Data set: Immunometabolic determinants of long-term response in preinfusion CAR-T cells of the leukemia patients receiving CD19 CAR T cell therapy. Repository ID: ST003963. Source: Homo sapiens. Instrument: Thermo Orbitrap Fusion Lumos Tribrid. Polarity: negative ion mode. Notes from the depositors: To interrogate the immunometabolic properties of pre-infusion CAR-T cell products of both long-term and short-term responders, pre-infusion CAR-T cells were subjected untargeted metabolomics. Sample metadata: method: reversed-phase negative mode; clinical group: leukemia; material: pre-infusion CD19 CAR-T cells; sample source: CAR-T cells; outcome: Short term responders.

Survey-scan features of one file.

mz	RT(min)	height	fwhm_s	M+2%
202.0579	6.32	3.0e5	3	-
223.0954	6.32	8.7e4	3	-
112.9994	6.33	2.3e5	18	-
202.0536	6.34	1.1e5	5	-
185.0822	6.34	8.5e4	8	-
170.9878	6.35	2.5e5	49	-
206.9880	6.35	1.1e5	14	-
514.2849	6.38	9.2e4	3	-
259.0014	6.39	3.2e5	32	-
188.9983	6.40	1.1e5	47	-
350.0134	6.41	5.0e4	3	-
145.9311	6.43	1.9e5	19	-
207.9307	6.43	1.7e5	19	-
190.9942	6.43	1.1e5	39	-
168.0305	6.43	7.5e4	9	-
159.1030	6.43	6.7e4	5	-
250.9952	6.44	1.9e5	37	-
212.9976	6.44	1.2e5	40	-
257.0056	6.44	1.1e5	64	-
160.8424	6.44	9.8e4	19	-
117.9289	6.44	9.3e4	19	-
162.8395	6.44	9.3e4	19	-
225.8976	6.44	8.7e4	33	-
207.8365	6.44	7.7e4	20	-
173.0035	6.44	7.3e4	51	-
146.9878	6.44	7.1e4	31	-
205.8390	6.44	6.8e4	14	-
196.9857	6.44	6.7e4	35	-
187.0190	6.44	6.0e4	33	-
219.8459	6.44	5.7e4	14	-
217.8656	6.44	5.4e4	30	-
255.8225	6.44	4.7e4	33	-
170.0211	6.44	4.6e4	8	-
186.9829	6.44	4.5e4	17	-
257.8193	6.44	4.5e4	37	-
202.0963	6.45	2.1e5	3	-
201.6825	6.45	9.1e4	6	-
202.1087	6.45	7.1e4	6	-
808.3121	6.45	7.1e4	22	-
112.9994	6.46	2.2e5	6	-
202.0463	6.46	6.9e4	6	-
299.0267	6.48	8.3e4	3	-
210.9999	6.49	2.6e5	25	-
228.1607	6.49	2.4e5	3	-
244.9857	6.49	2.1e5	25	-
257.1397	6.49	8.4e4	5	-
193.0100	6.49	7.5e4	26	-
259.1554	6.49	6.1e4	3	-
233.9312	6.49	5.4e4	37	-
202.0495	6.49	5.2e4	6	-
215.0139	6.49	4.6e4	74	-
185.0034	6.50	7.8e4	63	-
345.1559	6.51	2.0e5	3	-
202.0412	6.51	8.7e4	11	-
146.9615	6.51	4.6e4	37	-
273.0171	6.54	2.5e5	36	-
271.0211	6.54	5.6e4	75	-
135.0066	6.54	5.6e4	16	-
201.3520	6.57	1.1e5	4	-
202.8095	6.57	9.6e4	4	-
202.1140	6.57	8.1e4	9	-
241.0108	6.59	1.6e5	92	-
223.0200	6.59	8.3e4	33	-
207.0659	6.59	5.2e4	3	-
202.4716	6.61	9.4e4	5	-
158.9789	6.62	8.1e4	15	-
202.0367	6.62	4.9e4	3	-
276.9921	6.64	2.4e5	26	-
218.9884	6.64	1.6e5	20	-
164.9972	6.64	1.2e5	20	-
221.0043	6.64	7.1e4	43	-
186.9992	6.65	1.8e5	31	-
201.0002	6.65	7.5e4	20	-
192.9295	6.67	5.4e4	39	-
289.0119	6.69	1.5e5	35	-
205.0087	6.69	1.4e5	34	-
116.9960	6.69	9.3e4	38	-
210.9826	6.69	5.0e4	28	-
180.9738	6.69	4.9e4	35	-
227.0131	6.69	4.8e4	39	-
202.0579	6.70	3.1e5	5	-
230.9888	6.70	1.7e5	20	-
243.0069	6.70	9.1e4	22	-
248.9607	6.70	6.7e4	15	-
207.0049	6.71	7.7e4	23	-
217.0094	6.71	5.0e4	26	-
227.1290	6.71	4.7e4	5	-
242.9436	6.71	4.5e4	39	-
239.9031	6.71	4.5e4	37	-
173.1187	6.72	9.1e4	4	-
142.9928	6.72	7.4e4	92	-
112.9994	6.73	2.2e5	16	-
287.0329	6.73	8.1e4	29	-
169.0086	6.73	7.1e4	35	-
129.9760	6.73	6.8e4	15	-
237.1110	6.73	6.6e4	2	-
129.0196	6.74	7.4e4	47	-
394.8911	6.74	5.6e4	15	-
202.0740	6.74	4.7e4	5	-
152.0356	6.74	2.9e5	5	-
